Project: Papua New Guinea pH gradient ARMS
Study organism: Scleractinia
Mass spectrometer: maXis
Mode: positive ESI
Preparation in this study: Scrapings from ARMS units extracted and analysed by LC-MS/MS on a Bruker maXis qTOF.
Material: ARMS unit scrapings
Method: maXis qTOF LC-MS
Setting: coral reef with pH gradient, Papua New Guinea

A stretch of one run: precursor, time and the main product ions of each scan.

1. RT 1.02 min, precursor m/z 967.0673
{"mz": [269.1359,333.8855,565.8058,767.7364,770.7778,805.6122,842.2443,845.2272,922.0016,922.3585,923.0141],
 "intensity": [1699,1281,862,813,1108,1182,1897,1305,10000,542,1281]}

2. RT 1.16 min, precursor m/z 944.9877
{"mz": [216.0693,352.7940,370.8385,740.1851,846.5469,928.9158,944.9819],
 "intensity": [5090,3363,1909,4729,2272,2818,10000]}

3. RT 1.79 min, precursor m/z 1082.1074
{"mz": [117.0769,143.0737,144.0806,145.0811,157.0788,161.1048,162.1145,210.8815,872.7435,877.1349,883.0271,922.0181,929.6965,943.9788],
 "intensity": [1214,905,4348,2891,1259,10000,1038,927,2274,971,1281,706,530,1259]}

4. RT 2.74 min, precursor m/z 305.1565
{"mz": [119.0362,125.0332,127.0300,131.0545,154.0978,159.0081,159.0683,174.0960,206.0346,211.0525,214.0934,218.0896,253.0904,305.1561],
 "intensity": [1626,1666,1807,1245,1185,1165,1165,1486,1385,1285,1707,1165,1205,10000]}

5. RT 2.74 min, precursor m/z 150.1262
{"mz": [94.0784,115.0511,119.0666,120.0807,121.0860,122.0954,133.9777,134.0966,134.9400,135.1017,136.1052,150.1270],
 "intensity": [396,1030,851,1664,990,911,1030,6553,772,10000,2416,1050]}

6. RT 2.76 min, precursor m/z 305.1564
{"mz": [96.0789,110.0701,124.0824,129.0993,134.0443,150.0653,151.0348,157.0739,159.0768,184.1011,204.0964,207.0039,245.1239,305.1560],
 "intensity": [1215,1631,1000,1093,1077,1169,984,1154,1016,1046,1031,1108,1323,10000]}

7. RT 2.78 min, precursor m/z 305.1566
{"mz": [110.0714,113.0893,120.0758,156.0738,166.0586,167.0911,183.1205,202.1000,221.0712,223.1117,234.0543,235.0358,285.1131,305.1579],
 "intensity": [999,847,872,1428,834,1163,822,859,872,999,885,872,961,10000]}

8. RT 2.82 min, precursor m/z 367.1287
{"mz": [142.0570,146.1324,199.0784,209.0882,229.1237,233.0645,248.1127,277.0950,299.2191,309.0339,310.7927,321.1210,335.2069,344.1565],
 "intensity": [1322,1229,1248,1304,1266,1769,1285,1694,1360,1396,1285,10000,1248,1248]}

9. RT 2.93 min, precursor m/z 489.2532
{"mz": [137.0683,199.1785,215.0585,247.1202,255.0465,257.1010,273.1703,276.1552,305.1455,379.0664,421.7378,438.1861,441.1197,444.2728],
 "intensity": [1287,1177,1160,1196,10000,1196,1160,1177,1214,1250,1214,1322,1830,1305]}

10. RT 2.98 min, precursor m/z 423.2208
{"mz": [173.1311,215.1405,289.0619,304.0132,332.2368,339.9093,343.1069,357.1927,358.4388,387.1868,389.6671,412.1595,414.1457,423.2192],
 "intensity": [2428,1873,1461,1378,1440,1626,1399,1934,1399,1831,1687,1399,2161,10000]}

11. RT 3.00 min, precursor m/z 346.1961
{"mz": [118.0935,120.0806,130.0512,130.1061,141.0884,152.0810,166.0789,197.1259,201.1182,205.0900,228.0223,230.0916,250.0504,267.9127],
 "intensity": [4094,10000,4497,4094,4094,4429,6108,4294,4631,4160,5303,4363,4160,4832]}

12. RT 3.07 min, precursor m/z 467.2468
{"mz": [129.1076,143.0290,185.1182,201.1140,215.0965,225.1290,254.0383,267.1223,277.0887,284.1598,312.1734,314.8798,408.1896,467.2466],
 "intensity": [1426,1304,1548,1323,1527,1283,1304,1385,1466,1365,1323,1344,1323,10000]}

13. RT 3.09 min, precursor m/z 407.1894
{"mz": [120.0801,129.0980,143.1197,147.0722,159.0733,181.0974,225.0541,235.0968,275.1604,284.1092,312.9225,373.2024,390.1621,407.1881],
 "intensity": [2981,3445,2218,2615,2351,2218,2285,2285,2384,2450,2384,2517,2318,10000]}

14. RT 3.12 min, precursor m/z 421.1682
{"mz": [117.0572,129.0662,146.0144,167.0847,194.9135,195.1136,197.1033,249.0758,258.2229,363.1565,376.6749,394.1501,409.1463,421.1668],
 "intensity": [2705,2588,2705,3215,2864,2981,2588,2864,2981,8628,2588,2588,2744,10000]}

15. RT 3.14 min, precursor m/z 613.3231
{"mz": [173.1334,328.2001,339.1678,399.1861,429.0926,435.8137,464.9739,494.5250,506.0808,542.2672,555.8043,556.2829,565.7151,613.3253],
 "intensity": [3052,1838,1993,3521,1993,2368,1901,2118,1963,1931,3738,2150,2274,10000]}

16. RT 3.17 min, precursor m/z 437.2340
{"mz": [129.0994,143.1216,166.1098,167.0859,216.0927,233.0444,251.0996,258.1367,283.1329,329.0988,352.1662,393.1868,414.1494,426.2656],
 "intensity": [6412,10000,6603,6412,8109,6226,6506,6696,6226,6883,6319,6412,7922,6603]}

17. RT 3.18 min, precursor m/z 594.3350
{"mz": [279.1331,312.2332,338.1688,339.2053,373.2201,399.1940,407.9081,415.1306,447.2520,468.3844,526.6625,547.7136,591.7018,594.3368],
 "intensity": [621,688,612,679,621,1567,612,688,679,612,631,640,621,10000]}

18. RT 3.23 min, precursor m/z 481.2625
{"mz": [128.0643,148.0596,155.0825,198.1163,319.1597,341.1722,358.1369,388.1438,394.1225,395.1109,410.2420,450.6541,479.2656,481.2578],
 "intensity": [1875,1937,1937,2000,2000,1937,2063,1907,2000,2031,2281,2468,2250,10000]}

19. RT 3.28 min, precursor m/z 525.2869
{"mz": [120.0820,156.0780,175.1321,187.1081,235.1059,245.1168,261.1544,286.0816,335.6734,365.1830,434.6601,475.1844,499.1925,525.2876],
 "intensity": [806,908,749,942,760,749,1033,1022,760,851,726,749,806,10000]}

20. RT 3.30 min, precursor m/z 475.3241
{"mz": [130.0607,140.1233,150.0167,174.0828,186.1239,196.1102,229.1373,231.0950,240.0969,261.1576,284.1224,407.1442,426.1546,475.3254],
 "intensity": [776,717,823,740,776,752,823,799,1081,764,752,811,764,10000]}

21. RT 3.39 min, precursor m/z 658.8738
{"mz": [374.1231,398.2471,400.2354,422.2164,512.2856,517.6855,525.2361,543.2210,559.0386,606.8486,611.2247,611.2739,650.8903,658.8786],
 "intensity": [928,928,1257,1006,2107,1069,1289,975,959,1289,1022,991,959,10000]}

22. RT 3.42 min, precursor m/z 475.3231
{"mz": [95.0112,111.0774,129.1049,145.1071,207.0588,230.1162,255.0925,271.0562,293.0822,327.4046,358.2431,412.1113,423.1205,475.3268],
 "intensity": [899,1116,992,961,930,1070,1024,945,1039,1070,930,930,915,10000]}

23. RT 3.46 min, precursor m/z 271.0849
{"mz": [97.9963,105.0719,119.0450,121.0970,127.0037,152.0248,162.9573,166.0689,170.0238,199.0140,202.0888,208.0278,216.0783,271.0859],
 "intensity": [1290,485,444,477,542,468,518,600,460,526,468,526,444,10000]}

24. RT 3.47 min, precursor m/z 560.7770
{"mz": [132.0978,213.1254,214.1240,242.1522,395.2008,401.7255,432.7290,454.7242,455.7261,495.7395,527.2426,552.9144,554.7690,560.7822],
 "intensity": [1077,1666,1284,1077,1597,1198,1094,2673,1997,1146,1250,1267,1129,10000]}

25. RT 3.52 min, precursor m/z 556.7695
{"mz": [116.0725,123.0475,135.0582,219.1379,363.1797,372.1933,383.1812,386.8637,443.5184,447.7079,448.2096,448.7055,449.2158,482.7849],
 "intensity": [2140,1487,1442,2500,1487,1735,1487,1487,1735,10000,2905,2478,1735,1621]}

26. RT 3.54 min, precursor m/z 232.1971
{"mz": [109.9414,130.9317,134.1069,135.1252,160.1195,165.9870,167.1448,170.9569,206.1921,209.1922,210.1922,217.1930,223.1912,232.1981],
 "intensity": [2181,1909,2000,2455,2637,2061,1818,3425,2333,2091,3152,4304,7212,10000]}

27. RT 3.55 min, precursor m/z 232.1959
{"mz": [99.9877,130.9999,137.0986,155.9215,161.9604,168.1321,178.0652,179.9290,195.1056,208.1857,209.1941,223.1927,224.1982,232.1951],
 "intensity": [1237,1091,1127,1127,1400,1182,1146,1073,1164,1091,4709,10000,1964,9199]}

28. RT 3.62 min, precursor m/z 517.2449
{"mz": [127.0872,154.0844,155.0821,242.0873,312.7116,327.1778,370.2168,382.7137,388.1093,431.2029,458.7083,459.2030,473.7189,515.2832],
 "intensity": [3789,2494,5059,1967,1942,1823,2998,1919,1750,2158,10000,2469,1870,1847]}

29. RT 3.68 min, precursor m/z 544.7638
{"mz": [159.0936,413.1340,413.9070,423.2064,442.5002,450.7106,451.2097,481.6570,494.1457,494.7254,500.2432,500.7558,501.2628,507.9867],
 "intensity": [2474,2169,2102,2203,2238,10000,3186,2034,2203,2102,2238,2169,2068,2373]}

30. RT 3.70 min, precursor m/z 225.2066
{"mz": [90.0252,101.9530,114.9125,119.0863,125.1157,154.1350,191.9412,196.2024,202.2360,208.2064,212.1934,216.2024,220.2052,225.2070],
 "intensity": [789,1226,934,934,850,874,813,825,777,2524,789,5146,910,10000]}
